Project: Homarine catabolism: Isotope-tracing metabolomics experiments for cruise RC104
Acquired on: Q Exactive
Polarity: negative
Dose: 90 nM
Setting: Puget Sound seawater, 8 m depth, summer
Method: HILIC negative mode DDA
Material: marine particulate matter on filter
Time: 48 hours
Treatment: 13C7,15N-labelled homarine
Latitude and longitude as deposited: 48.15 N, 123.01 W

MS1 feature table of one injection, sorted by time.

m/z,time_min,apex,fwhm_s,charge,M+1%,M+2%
63.9912,9.76,2.1e4,14,-,-,-
61.0262,9.76,1.9e4,18,-,-,-
78.9307,9.76,1.8e4,27,-,-,-
257.7332,9.78,8.1e4,15,-,-,-
180.8119,9.78,5.5e4,22,-,-,-
226.8790,9.78,5.3e4,14,-,-,-
245.8076,9.78,4.0e4,17,-,-,-
255.7353,9.78,3.7e4,18,-,-,-
258.7325,9.78,3.3e4,17,-,-,-
254.8817,9.78,2.4e4,44,-,-,-
210.7830,9.78,2.2e4,16,-,-,-
198.8076,9.78,1.6e4,23,-,-,-
130.0398,9.80,8.1e4,6,-,-,-
133.0508,9.80,6.9e4,6,-,-,-
177.0773,9.80,3.3e4,32,-,-,-
136.8616,9.80,3.3e4,11,-,-,-
193.8148,9.80,3.0e4,18,-,-,-
261.7289,9.80,3.0e4,13,-,-,-
90.0084,9.80,2.6e4,9,-,-,-
119.0238,9.80,2.2e4,19,-,-,-
172.0619,9.80,2.1e4,9,-,-,-
135.0552,9.80,2.1e4,28,-,-,-
96.9835,9.80,1.8e4,14,-,-,-
132.0191,9.80,1.5e4,15,-,-,-
214.8631,9.80,1.4e4,14,-,-,-
124.0504,9.83,7.4e4,5,-,-,-
163.0615,9.83,7.3e4,6,-,-,-
228.8769,9.83,6.1e4,15,-,-,-
68.0129,9.83,6.0e4,12,-,-,-
213.7832,9.83,5.4e4,19,-,-,-
150.0662,9.83,4.9e4,13,-,-,-
138.0661,9.83,4.8e4,5,-,-,-
65.9972,9.83,4.5e4,10,-,-,-
260.7302,9.83,3.9e4,16,-,-,-
185.9270,9.83,3.5e4,10,-,-,-
149.0458,9.83,2.9e4,5,-,-,-
111.0187,9.83,2.8e4,51,-,-,-
262.7280,9.83,2.8e4,15,-,-,-
125.0344,9.83,2.5e4,35,-,-,-
173.0824,9.83,2.4e4,8,-,-,-
160.0506,9.83,2.4e4,5,-,-,-
354.8770,9.83,2.2e4,47,-,-,-
198.0778,9.83,2.0e4,31,-,-,-
360.8712,9.83,2.0e4,13,-,-,-
133.0395,9.83,1.7e4,25,-,-,-
187.0615,9.83,1.6e4,13,-,-,-
110.0428,9.83,1.3e4,15,-,-,-
199.8598,9.85,1.1e5,20,-,-,-
201.8013,9.85,7.2e4,20,-,-,-
211.2790,9.85,5.1e4,8,-,-,-
214.7824,9.85,3.2e4,17,-,-,-
211.7856,9.85,3.2e4,18,-,-,-
182.8096,9.85,2.0e4,18,-,-,-
61.0168,9.87,7.6e4,8,-,-,-
98.9477,9.87,2.5e4,32,-,-,-
186.9238,9.89,2.9e4,31,-,-,-
216.7800,9.89,2.2e4,18,-,-,-
212.7850,9.89,2.0e4,11,-,-,-
228.0694,9.89,2.0e4,48,-,-,-
156.8724,9.91,4.6e4,27,-,-,-
150.9494,9.91,4.3e4,16,-,-,-
61.9980,9.91,3.8e4,33,-,-,-
252.7392,9.91,3.0e4,11,-,-,-
200.8607,9.91,1.6e4,12,-,-,-
199.1695,9.91,1.4e4,6,-,-,-
232.8290,9.91,1.3e4,14,-,-,-
203.8549,9.93,5.7e4,20,-,-,-
219.7891,9.93,2.4e4,20,-,-,-
61.0021,9.93,1.8e4,46,-,-,-
80.9289,9.93,1.7e4,13,-,-,-
157.8620,9.93,1.6e4,11,-,-,-
221.1539,9.93,1.5e4,32,-,-,-
89.0132,9.93,1.5e4,9,-,-,-
253.0925,9.95,3.6e4,18,-,-,-
212.1314,9.95,2.7e4,25,-,-,-
164.8372,9.95,2.4e4,30,-,-,-
158.8696,9.95,2.2e4,31,-,-,-
141.0658,9.95,1.3e4,17,-,-,-
61.1150,9.97,1.0e5,11,-,-,-
211.2789,9.97,3.6e4,18,-,-,-
215.7805,9.97,3.6e4,18,-,-,-
138.8590,9.97,2.1e4,30,-,-,-
71.0126,9.97,1.7e4,16,-,-,-
136.8620,9.99,1.1e5,54,-,-,-
187.0967,9.99,7.3e4,40,-,-,-
171.8306,9.99,3.8e4,11,-,-,-
74.9606,9.99,2.9e4,47,-,-,-
118.9504,9.99,1.7e4,20,-,-,-
101.0231,9.99,1.5e4,22,-,-,-
61.0264,9.99,1.4e4,12,-,-,-
154.8744,10.01,4.0e4,27,-,-,-
258.9820,10.01,3.0e4,13,-,-,-
116.8921,10.01,2.8e4,23,-,-,-
153.9981,10.01,1.6e4,19,-,-,-
254.7368,10.01,1.5e4,17,-,-,-
215.0320,10.04,6.9e4,23,-,-,-
158.8457,10.04,5.3e4,21,-,-,-
222.7835,10.04,5.0e4,22,-,-,-
208.7888,10.04,2.8e4,16,-,-,-
116.0340,10.04,1.5e4,15,-,-,-
146.0964,10.04,1.4e4,18,-,-,-
216.7905,10.06,1.1e5,20,1,16,-
61.0364,10.06,3.3e4,25,-,-,-
260.9800,10.06,2.9e4,20,-,-,-
84.0190,10.06,2.3e4,15,-,-,-
294.8714,10.06,1.3e4,12,-,-,-
93.0438,10.07,4.2e4,13,-,-,-
217.0292,10.07,2.3e4,18,-,-,-
167.8357,10.09,1.1e5,44,-,-,-
138.8744,10.09,8.9e4,23,-,-,-
178.8330,10.09,8.6e4,21,-,-,-
224.8114,10.09,3.8e4,32,-,-,-
166.8321,10.09,2.9e4,37,-,-,-
173.8281,10.09,1.9e4,55,-,-,-
116.0024,10.09,1.6e4,4,-,-,-
268.7616,10.09,1.4e4,23,-,-,-
169.8326,10.11,8.6e4,49,-,-,-
188.8790,10.11,5.3e4,50,-,-,-
221.7870,10.11,2.1e4,20,-,-,-
115.0387,10.11,1.5e4,60,-,-,-
145.0508,10.13,1.1e5,6,-,-,-
134.0348,10.13,8.1e4,11,-,-,-
93.0081,10.13,5.0e4,11,-,-,-
61.0360,10.13,3.8e4,26,-,-,-
180.0657,10.13,3.5e4,15,-,-,-
66.0084,10.13,3.4e4,15,-,-,-
61.0168,10.13,2.9e4,7,-,-,-
116.0241,10.13,2.6e4,19,-,-,-
172.0274,10.13,2.2e4,8,-,-,-
189.0773,10.13,2.1e4,12,-,-,-
202.0726,10.13,1.9e4,8,-,-,-
160.0506,10.13,1.6e4,36,-,-,-
180.8587,10.13,1.5e4,10,-,-,-
152.0454,10.13,1.3e4,19,-,-,-
244.0822,10.15,5.7e4,41,-,-,-
330.9186,10.15,2.6e4,27,-,-,-
110.9332,10.15,2.4e4,42,-,-,-
222.8143,10.15,2.2e4,20,-,-,-
118.8893,10.15,1.9e4,26,-,-,-
125.8988,10.15,1.3e4,25,-,-,-
212.9474,10.17,6.6e4,26,-,-,-
175.8393,10.17,5.4e4,7,-,-,-
141.0002,10.17,5.3e4,18,-,-,-
114.8943,10.17,5.1e4,30,-,-,-
161.9017,10.17,3.2e4,21,-,-,-
226.8085,10.17,3.0e4,24,-,-,-
168.8311,10.17,1.6e4,56,-,-,-
332.9157,10.17,1.5e4,16,-,-,-
134.8934,10.19,7.2e4,75,-,-,-
312.9081,10.19,3.9e4,26,-,-,-
206.7912,10.19,2.0e4,24,-,-,-
190.8160,10.19,1.9e4,19,-,-,-
208.9340,10.21,5.9e4,30,-,-,-
116.8923,10.21,4.4e4,13,-,-,-
177.8365,10.21,3.5e4,21,-,-,-
248.9243,10.21,3.0e4,26,-,-,-
250.9214,10.21,3.0e4,18,-,-,-
214.8584,10.21,2.9e4,47,-,-,-
214.9446,10.21,2.8e4,28,-,-,-
188.8470,10.21,1.9e4,25,-,-,-
188.8184,10.21,1.8e4,14,-,-,-
232.7971,10.21,1.6e4,13,-,-,-
136.8763,10.24,1.2e5,30,-,-,-
214.9365,10.24,7.3e4,16,-,-,-
93.9594,10.24,5.1e4,56,-,-,-
140.8713,10.24,4.2e4,31,-,-,-
171.8307,10.24,4.0e4,14,-,-,-
210.9310,10.24,2.1e4,32,-,-,-
314.9050,10.24,2.0e4,16,-,-,-
286.9118,10.24,1.6e4,20,-,-,-
164.8384,10.25,9.9e4,21,-,-,-
252.9412,10.25,2.7e4,41,-,-,-
212.1321,10.25,2.1e4,30,-,-,-
146.0348,10.25,1.9e4,17,-,-,-
144.0555,10.25,1.9e4,19,-,-,-
174.8279,10.25,1.7e4,17,-,-,-
165.0772,10.25,1.5e4,13,-,-,-
328.1685,10.25,1.3e4,12,-,-,-
61.0362,10.27,2.8e4,4,-,-,-
156.9899,10.27,2.0e4,6,-,-,-
138.8744,10.29,9.6e4,7,-,-,-
212.9392,10.29,8.6e4,14,-,-,-
172.8292,10.29,3.4e4,35,-,-,-
258.9208,10.29,2.1e4,23,-,-,-
216.9335,10.29,1.9e4,9,-,-,-
119.0238,10.29,1.6e4,18,-,-,-
186.8818,10.31,3.7e4,57,-,-,-
154.9928,10.31,3.5e4,18,-,-,-
61.0145,10.31,1.9e4,46,-,-,-
132.0654,10.31,1.9e4,33,-,-,-
172.9570,10.31,1.4e4,10,-,-,-
248.9729,10.31,1.3e4,7,-,-,-
61.0005,10.33,1.2e5,16,-,-,-
160.9049,10.33,2.8e4,33,-,-,-
76.9576,10.33,1.3e4,44,-,-,-
234.9305,10.33,1.3e4,16,-,-,-
157.0148,10.35,4.0e4,16,-,-,-
171.8310,10.35,3.4e4,32,-,-,-
96.9532,10.35,2.5e4,18,-,-,-
96.9841,10.35,1.7e4,19,-,-,-
